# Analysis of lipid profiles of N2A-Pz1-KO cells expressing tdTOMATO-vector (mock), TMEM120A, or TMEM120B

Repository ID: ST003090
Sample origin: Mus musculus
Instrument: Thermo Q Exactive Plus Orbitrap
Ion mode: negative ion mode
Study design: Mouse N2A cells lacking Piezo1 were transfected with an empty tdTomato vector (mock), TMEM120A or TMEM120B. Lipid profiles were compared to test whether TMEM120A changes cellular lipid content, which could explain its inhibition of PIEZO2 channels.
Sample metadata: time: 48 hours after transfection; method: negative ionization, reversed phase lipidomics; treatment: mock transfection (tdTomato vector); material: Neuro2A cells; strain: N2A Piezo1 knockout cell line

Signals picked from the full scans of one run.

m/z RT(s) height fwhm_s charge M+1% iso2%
283.112 765 8.5e4 13 - - -
809.577 765 5.7e4 9 - - -
872.566 765 5.0e4 6 - - -
313.164 765 5.0e4 12 - - -
945.564 766 2.5e5 8 1 34 -
845.538 766 2.4e5 9 1 33 -
501.358 766 1.5e5 10 1 45 -
839.552 766 1.4e5 20 1 24 -
605.455 766 1.4e5 9 - - -
1123.714 766 1.1e5 9 - - -
847.555 766 1.1e5 12 - - -
865.505 766 8.8e4 14 - - -
744.519 766 7.2e4 11 - - -
619.386 766 5.8e4 16 - - -
279.164 766 4.9e4 4 - - -
1064.695 766 4.8e4 5 - - -
865.565 766 1.5e5 13 - - -
746.507 766 1.1e5 11 - - -
919.510 766 6.5e4 14 1 79 -
783.501 767 3.9e5 15 - - -
407.295 767 2.9e5 10 1 33 -
871.564 767 1.9e5 10 - - -
761.536 767 1.3e5 13 - - -
926.537 767 1.2e5 8 - - -
738.485 767 1.1e5 9 - - -
765.506 767 9.4e4 13 1 55 -
565.348 767 8.2e4 10 - - -
894.560 767 6.8e4 9 - - -
345.288 767 6.7e4 8 - - -
1005.572 767 6.6e4 7 - - -
911.526 767 6.5e4 9 - - -
277.145 767 4.7e4 5 - - -
808.573 767 1.4e5 8 - - -
257.240 767 1.2e5 8 - - -
792.520 767 1.2e5 9 - - -
622.373 767 8.9e4 11 - - -
937.567 767 7.9e4 15 - - -
905.559 767 7.9e4 6 - - -
227.165 767 5.4e4 19 - - -
346.177 767 5.1e4 7 - - -
